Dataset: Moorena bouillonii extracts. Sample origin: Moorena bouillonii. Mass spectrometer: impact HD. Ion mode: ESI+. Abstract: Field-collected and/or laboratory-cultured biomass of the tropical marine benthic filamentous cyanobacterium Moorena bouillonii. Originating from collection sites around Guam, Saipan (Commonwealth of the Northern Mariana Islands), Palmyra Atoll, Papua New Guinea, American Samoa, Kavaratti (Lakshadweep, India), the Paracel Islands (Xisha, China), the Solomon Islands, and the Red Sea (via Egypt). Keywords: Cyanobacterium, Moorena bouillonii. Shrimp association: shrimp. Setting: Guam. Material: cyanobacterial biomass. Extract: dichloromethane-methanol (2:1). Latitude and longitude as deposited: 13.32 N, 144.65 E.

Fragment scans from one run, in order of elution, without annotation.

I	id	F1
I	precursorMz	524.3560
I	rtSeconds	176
#Mass  abundance
119.058  7
126.066  3
147.057  6
151.089  22
176.087  6
177.071  10
179.087  100
180.090  14
194.099  9
208.152  10
372.246  13
373.251  3

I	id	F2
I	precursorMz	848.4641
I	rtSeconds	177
#Mass  abundance
116.044  1
288.112  1
452.250  1
470.170  1
579.262  3
580.266  1
694.325  14
695.332  6
696.327  2
846.449  4
848.464  100

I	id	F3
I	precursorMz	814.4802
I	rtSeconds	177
#Mass  abundance
116.044  47
128.082  25
156.080  80
182.044  16
182.098  18
213.143  38
244.176  17
270.193  100
271.197  17
331.138  25
359.134  71
371.284  52
430.174  73
431.177  18
444.191  54
454.322  16
456.338  24
513.277  22
543.262  23
571.294  39
812.467  15
814.478  27

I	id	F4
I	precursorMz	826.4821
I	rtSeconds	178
#Mass  abundance
116.043  10
128.082  11
156.080  19
168.081  7
171.128  11
182.044  7
199.126  100
200.129  13
270.194  16
331.139  8
359.134  22
383.284  10
397.300  12
430.174  24
431.178  6
444.191  8
468.339  16
513.276  10
557.278  29
558.280  11
808.472  6
826.481  13

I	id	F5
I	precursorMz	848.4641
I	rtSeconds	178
#Mass  abundance
288.112  1
396.281  1
470.170  1
535.320  1
579.261  4
580.263  1
597.273  1
694.325  16
695.330  6
696.332  2
846.450  5
848.464  100

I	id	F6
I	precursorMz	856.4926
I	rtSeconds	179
#Mass  abundance
116.044  9
121.038  12
156.079  16
183.129  16
199.126  10
211.127  39
229.138  9
243.155  13
270.193  24
359.136  10
397.300  100
398.303  28
430.174  8
442.175  28
443.178  8
460.185  13
569.278  23
570.281  9
596.316  8
838.482  12
839.482  8
856.493  9

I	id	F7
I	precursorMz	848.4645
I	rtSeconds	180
#Mass  abundance
222.131  1
288.113  1
335.223  2
396.278  1
470.173  1
535.322  3
536.326  1
579.262  3
580.266  1
597.268  1
694.325  15
695.330  6
696.328  2
846.449  3
848.464  100

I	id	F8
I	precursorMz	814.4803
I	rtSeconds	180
#Mass  abundance
116.044  51
128.081  17
137.108  15
156.080  64
182.098  14
213.142  28
270.193  100
271.197  17
331.138  23
359.135  68
360.137  14
371.284  46
430.175  79
431.177  19
444.191  52
454.325  20
456.338  18
513.276  18
543.262  24
571.295  35
812.466  18
814.481  24

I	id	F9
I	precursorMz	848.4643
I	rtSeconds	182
#Mass  abundance
222.133  12
223.135  2
274.132  1
335.223  23
336.227  4
470.166  1
535.323  2
545.367  1
579.260  3
580.274  1
694.326  16
695.330  6
696.327  3
846.450  5
848.465  100

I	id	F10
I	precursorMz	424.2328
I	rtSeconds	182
#Mass  abundance
88.045  4
102.062  4
105.041  5
120.075  22
207.085  4
320.249  50
321.251  10
334.265  16
335.271  3
356.227  100
357.231  25
358.225  28
359.228  4
370.243  38
371.246  9
372.241  8
388.253  9
392.205  13
394.201  8
406.219  6
408.220  4
424.230  4

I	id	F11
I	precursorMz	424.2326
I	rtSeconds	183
#Mass  abundance
88.045  5
102.062  4
120.075  18
320.249  23
321.252  6
334.265  7
356.227  100
357.230  21
358.225  26
359.229  4
370.243  32
371.246  8
372.241  10
388.254  8
392.206  12
394.203  8
406.221  5
424.232  4

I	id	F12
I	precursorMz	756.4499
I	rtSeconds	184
#Mass  abundance
98.031  5
126.029  17
142.062  6
195.130  4
196.115  11
211.127  39
212.130  6
274.131  7
324.218  100
325.222  21
410.238  9
437.307  66
438.311  19
628.406  14
629.409  5

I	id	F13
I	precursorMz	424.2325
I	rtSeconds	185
#Mass  abundance
88.045  5
102.062  4
120.075  17
320.249  16
321.252  4
334.265  5
356.227  100
357.230  24
358.225  29
359.228  4
370.243  34
371.247  8
372.241  10
388.254  7
392.205  11
394.202  7
406.221  4
424.232  4

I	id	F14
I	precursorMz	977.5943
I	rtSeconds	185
#Mass  abundance
222.133  54
223.136  8
324.218  5
335.224  100
336.227  21
437.307  4
545.368  6

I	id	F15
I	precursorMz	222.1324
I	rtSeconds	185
#Mass  abundance
58.030  6
65.004  6
67.020  67
79.022  28
81.038  37
82.037  5
91.023  9
93.040  24
94.048  7
95.018  3
95.055  100
96.060  6
105.040  16
107.057  14
109.074  44
124.055  5
137.071  4
141.055  10
208.992  4

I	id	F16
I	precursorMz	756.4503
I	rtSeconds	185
#Mass  abundance
86.065  4
98.030  5
126.029  18
142.062  7
195.131  5
196.115  12
211.127  41
212.130  5
274.131  6
324.218  100
325.222  21
410.237  3
437.307  67
438.310  17
628.407  14
629.410  6

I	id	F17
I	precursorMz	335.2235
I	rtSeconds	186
#Mass  abundance
95.056  28
109.073  21
194.136  26
222.132  100
223.136  11

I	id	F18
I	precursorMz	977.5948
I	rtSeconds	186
#Mass  abundance
222.133  60
223.136  8
324.218  5
335.224  100
336.227  21
437.307  4
545.368  5

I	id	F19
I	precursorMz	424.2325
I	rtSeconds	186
#Mass  abundance
88.045  5
102.062  4
120.075  17
320.248  16
321.252  3
334.265  5
356.227  100
357.230  24
358.224  29
359.228  4
370.243  35
371.247  9
372.240  10
388.254  7
392.205  11
394.202  7
406.221  4
424.232  4

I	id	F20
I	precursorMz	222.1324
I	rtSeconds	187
#Mass  abundance
58.031  4
65.003  13
67.020  58
79.021  8
80.027  4
81.037  44
91.023  10
93.039  9
95.055  100
96.058  8
105.038  7
107.059  12
109.073  40
193.081  4

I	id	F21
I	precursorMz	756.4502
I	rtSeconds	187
#Mass  abundance
86.065  4
98.031  4
126.029  20
142.063  8
195.130  6
196.115  11
211.127  42
212.130  6
274.130  6
324.218  100
325.222  21
410.238  3
437.307  66
438.311  17
628.408  14
629.410  5

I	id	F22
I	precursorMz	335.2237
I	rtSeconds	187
#Mass  abundance
67.019  4
81.038  7
88.082  4
95.055  21
109.073  22
194.135  27
222.132  100
223.136  11

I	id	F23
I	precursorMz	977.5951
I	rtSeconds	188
#Mass  abundance
194.135  3
222.133  60
223.136  8
324.219  5
335.224  100
336.227  21
437.308  4
545.368  5

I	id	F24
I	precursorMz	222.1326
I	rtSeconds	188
#Mass  abundance
58.030  12
65.005  4
67.020  47
79.022  20
81.038  47
91.022  9
93.039  22
94.045  5
95.056  100
96.062  4
107.057  9
109.038  10
109.074  24
141.056  10

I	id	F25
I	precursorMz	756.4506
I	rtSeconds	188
#Mass  abundance
86.065  4
98.031  5
126.029  20
142.062  7
195.131  5
196.115  12
211.127  43
212.130  5
274.131  7
324.218  100
325.221  22
410.237  4
437.307  62
438.310  18
628.407  13
629.409  6

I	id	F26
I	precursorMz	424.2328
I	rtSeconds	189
#Mass  abundance
88.045  4
102.062  4
120.076  16
320.248  12
334.265  4
356.227  100
357.230  24
358.225  28
359.228  5
370.243  33
371.246  8
372.241  9
388.254  7
392.204  12
394.202  7
406.220  5
424.233  3

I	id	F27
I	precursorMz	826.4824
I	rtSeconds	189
#Mass  abundance
100.083  10
116.044  19
128.082  17
156.080  56
182.044  7
182.098  10
213.143  26
243.156  14
256.177  43
257.180  7
331.139  10
359.134  30
383.284  100
384.287  24
444.190  64
445.194  19
468.339  11
499.260  9
571.294  36
572.297  13
584.315  9
826.482  20

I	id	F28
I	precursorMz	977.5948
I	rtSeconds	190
#Mass  abundance
222.133  59
223.136  8
324.218  5
335.224  100
336.227  22
437.308  5
545.367  5

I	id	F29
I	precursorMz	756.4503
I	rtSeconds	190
#Mass  abundance
86.065  5
98.030  4
126.029  19
142.062  7
193.115  4
195.131  6
196.115  13
211.127  45
212.130  4
274.131  8
324.219  100
325.222  23
410.239  9
437.307  62
438.310  18
628.406  16
629.412  6

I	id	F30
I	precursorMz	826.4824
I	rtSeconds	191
#Mass  abundance
100.083  11
116.044  21
128.082  18
156.080  57
182.043  8
182.098  11
213.143  26
243.156  12
256.177  43
257.180  8
331.138  10
359.135  31
383.283  100
384.287  23
444.191  64
445.193  18
468.339  11
499.260  9
571.294  34
572.297  12
584.314  8
826.481  17
